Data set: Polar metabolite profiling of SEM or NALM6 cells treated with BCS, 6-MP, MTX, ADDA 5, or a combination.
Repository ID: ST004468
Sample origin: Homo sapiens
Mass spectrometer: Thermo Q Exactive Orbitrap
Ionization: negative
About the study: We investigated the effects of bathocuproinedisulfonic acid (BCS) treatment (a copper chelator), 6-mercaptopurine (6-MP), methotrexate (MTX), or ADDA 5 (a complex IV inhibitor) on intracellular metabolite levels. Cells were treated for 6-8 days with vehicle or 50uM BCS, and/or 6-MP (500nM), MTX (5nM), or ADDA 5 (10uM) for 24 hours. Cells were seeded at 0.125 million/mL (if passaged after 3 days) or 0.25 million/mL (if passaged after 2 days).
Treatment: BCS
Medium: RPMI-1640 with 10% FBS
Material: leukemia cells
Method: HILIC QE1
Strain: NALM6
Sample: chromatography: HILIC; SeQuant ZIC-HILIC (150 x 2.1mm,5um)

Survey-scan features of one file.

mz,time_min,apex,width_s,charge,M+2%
253.002,8.11,2.9e6,4,-,-
570.998,8.11,2.9e6,4,1,-
385.063,8.11,2.9e6,4,-,-
375.003,8.11,2.8e6,3,1,-
211.002,8.11,2.8e6,16,-,-
83.014,8.11,2.2e6,6,-,-
303.466,8.11,1.9e6,5,-,-
322.022,8.11,1.8e6,3,-,-
233.030,8.11,1.8e6,3,-,-
389.014,8.11,1.7e6,6,-,-
391.033,8.11,1.6e6,4,-,-
234.992,8.11,1.5e6,5,-,-
229.977,8.11,1.3e6,3,-,-
349.042,8.11,1.3e6,6,1,-
212.999,8.11,1.3e6,16,-,-
456.025,8.11,1.2e6,4,-,-
255.233,8.11,1.2e6,6,-,-
152.989,8.11,1.1e6,10,-,-
91.727,8.11,1.1e6,8,-,-
86.001,8.11,1.1e6,11,-,-
364.991,8.11,1.0e6,4,-,-
276.988,8.11,1.0e6,4,-,-
226.996,8.11,9.8e5,5,-,-
363.038,8.11,9.8e5,4,-,-
245.972,8.11,9.7e5,5,-,-
393.014,8.11,9.7e5,17,-,-
410.961,8.11,8.9e5,5,-,-
347.026,8.11,8.9e5,4,-,-
337.042,8.11,8.8e5,4,-,-
231.062,8.11,8.7e5,5,-,-
539.025,8.11,8.6e5,5,-,-
426.937,8.11,8.3e5,5,-,-
73.030,8.11,8.3e5,10,-,-
347.043,8.11,8.0e5,4,-,-
260.993,8.11,7.9e5,5,-,-
302.052,8.11,7.6e5,5,-,-
334.076,8.11,7.5e5,5,-,-
375.015,8.11,6.8e5,5,-,-
387.039,8.11,6.7e5,4,-,-
322.981,8.11,6.5e5,4,-,-
283.265,8.11,6.5e5,6,-,-
309.916,8.11,6.5e5,5,-,-
144.030,8.11,6.4e5,6,-,-
333.047,8.11,6.3e5,6,-,-
365.053,8.11,6.2e5,5,-,-
272.089,8.11,6.0e5,5,-,-
390.037,8.11,5.9e5,5,-,-
302.036,8.11,5.8e5,4,-,-
403.968,8.11,5.8e5,5,-,-
394.017,8.11,5.6e5,5,-,-
121.041,8.11,5.5e5,8,-,-
449.076,8.11,5.4e5,5,-,-
367.974,8.11,5.3e5,5,-,-
175.086,8.13,3.2e6,8,-,-
365.037,8.13,2.5e6,4,1,-
533.060,8.13,5.1e5,8,-,-
263.002,8.13,4.1e5,13,-,-
362.993,8.13,4.1e5,5,-,-
144.002,8.19,8.1e5,10,-,-
261.073,8.21,5.9e6,3,1,-
175.037,8.21,5.1e6,6,-,-
154.999,8.21,5.0e6,18,-,-
175.040,8.21,4.7e6,5,-,-
174.964,8.21,3.5e6,6,-,-
327.048,8.21,3.3e6,4,1,1
71.014,8.21,3.0e6,5,-,-
305.052,8.21,2.2e6,5,-,-
255.063,8.21,2.1e6,4,1,-
131.046,8.21,1.9e6,10,-,-
157.014,8.21,1.9e6,11,-,-
393.049,8.21,1.4e6,8,-,-
432.061,8.21,1.2e6,5,-,-
337.090,8.21,1.1e6,6,1,-
258.985,8.21,7.6e5,5,-,-
476.051,8.21,7.4e5,5,-,-
249.026,8.21,6.1e5,5,-,-
254.991,8.21,5.8e5,5,-,-
389.034,8.21,5.6e5,5,-,-
475.067,8.21,5.5e5,5,-,-
275.042,8.21,5.1e5,5,-,-
229.986,8.21,4.7e5,5,-,-
265.021,8.21,4.6e5,6,-,-
459.087,8.21,4.6e5,5,-,-
303.967,8.21,4.4e5,5,-,-
317.032,8.21,4.2e5,5,-,-
210.983,8.24,6.2e5,6,-,-
348.058,8.24,5.8e5,10,-,-
391.089,8.24,5.1e5,13,-,-
410.103,8.24,4.8e5,5,-,-
535.028,8.24,4.7e5,6,-,-
468.100,8.24,4.6e5,10,-,-
377.998,8.24,4.6e5,8,-,-
266.089,8.24,4.5e5,5,-,-
489.070,8.24,4.1e5,6,-,-
199.982,8.27,2.3e6,16,-,-
197.003,8.27,1.1e6,8,-,-
167.989,8.27,6.2e5,14,-,-
91.728,8.27,4.6e5,8,-,-
257.982,8.29,5.8e6,3,-,-
321.047,8.29,2.8e6,3,-,-
358.091,8.29,1.9e6,5,1,15
303.466,8.29,1.8e6,4,-,-
409.100,8.29,1.3e6,3,-,-
292.068,8.29,1.3e6,8,1,-
259.985,8.29,9.8e5,4,-,-
265.057,8.29,8.2e5,10,-,-
291.073,8.29,8.1e5,4,-,-
338.074,8.29,7.0e5,5,-,-
159.030,8.29,6.9e5,8,-,-
130.015,8.29,6.9e5,11,-,-
259.978,8.29,6.8e5,8,-,-
332.076,8.29,6.5e5,5,-,-
319.079,8.29,6.3e5,7,-,-
461.076,8.29,5.9e5,5,1,-
73.030,8.29,5.2e5,8,-,-
390.017,8.29,5.1e5,5,-,-
144.002,8.29,5.1e5,6,-,-
283.265,8.29,5.1e5,4,-,-
260.993,8.29,4.9e5,5,-,-
229.047,8.29,4.9e5,5,-,-
496.096,8.29,4.8e5,5,1,-
304.464,8.29,4.6e5,5,-,-
229.986,8.29,4.2e5,5,-,-
249.062,8.35,4.5e6,3,1,-
247.046,8.35,2.5e6,3,-,-
317.032,8.35,5.2e5,4,-,-
222.044,8.35,4.2e5,8,-,-
276.988,8.35,4.1e5,14,-,-
111.009,8.43,6.1e6,6,1,-
209.030,8.43,5.2e6,10,-,-
257.982,8.43,5.1e6,8,1,-
306.986,8.43,5.1e6,4,-,-
214.049,8.43,4.7e6,11,-,-
99.009,8.43,4.3e6,10,-,-
96.970,8.43,4.0e6,11,-,-
305.052,8.43,3.3e6,4,-,-
374.042,8.43,3.1e6,4,-,-
396.999,8.43,2.9e6,8,1,-
331.072,8.43,2.8e6,7,-,-
113.025,8.43,2.6e6,8,-,-
323.063,8.43,2.5e6,4,1,-
182.059,8.43,2.4e6,14,-,-
104.035,8.43,2.4e6,13,-,-
393.049,8.43,2.3e6,3,1,-
406.009,8.43,2.2e6,6,1,-
119.035,8.43,2.0e6,18,-,-
229.977,8.43,1.9e6,9,1,-
573.031,8.43,1.9e6,6,1,3
390.082,8.43,1.6e6,5,-,-
175.088,8.43,1.6e6,8,-,-
344.061,8.43,1.4e6,3,-,-
550.119,8.43,1.2e6,3,1,-
366.068,8.43,1.2e6,8,-,-
152.989,8.43,1.2e6,11,-,-
100.041,8.43,1.1e6,10,-,-
168.028,8.43,9.7e5,11,-,-
130.015,8.43,9.6e5,11,-,-
141.019,8.43,8.6e5,14,-,-
174.961,8.43,7.8e5,8,-,-
245.031,8.43,7.0e5,4,-,-
392.053,8.43,6.5e5,4,-,-
98.967,8.43,6.4e5,8,-,-
262.018,8.43,6.4e5,9,-,-
405.068,8.43,6.1e5,6,-,-
337.042,8.43,5.6e5,6,-,-
167.005,8.43,5.6e5,11,-,-
374.086,8.43,5.5e5,3,-,-
124.040,8.43,5.3e5,11,-,-
534.959,8.43,5.2e5,4,-,-
278.999,8.43,5.0e5,8,-,-
231.051,8.43,4.7e5,3,-,-
352.014,8.43,4.7e5,10,-,-
389.034,8.43,4.6e5,13,-,-
140.035,8.43,4.6e5,6,-,-
353.009,8.43,4.6e5,9,-,-
108.043,8.43,4.6e5,11,-,-
144.030,8.43,4.5e5,16,-,-
136.033,8.43,4.4e5,13,-,-
189.052,8.43,4.3e5,10,-,-
295.068,8.43,4.3e5,4,-,-
287.041,8.43,4.2e5,5,-,-
335.965,8.43,4.2e5,5,-,-
276.073,8.43,4.1e5,5,-,-
262.077,8.43,4.0e5,5,-,-
385.063,8.46,4.8e6,6,1,4
85.030,8.46,4.3e6,11,-,-
112.988,8.46,3.6e6,10,-,-
74.025,8.46,2.6e6,13,-,-
117.019,8.46,2.1e6,13,-,-
244.059,8.46,1.9e6,3,-,-
161.009,8.46,1.6e6,11,-,-
163.025,8.46,1.5e6,16,-,-
80.965,8.46,1.3e6,16,-,-
136.040,8.46,1.1e6,8,-,-
166.015,8.46,1.0e6,8,-,-
339.058,8.46,7.7e5,10,-,-
133.014,8.46,7.5e5,13,-,-
383.047,8.46,7.1e5,4,-,-
95.980,8.46,6.2e5,8,-,-
350.976,8.46,5.5e5,6,-,-
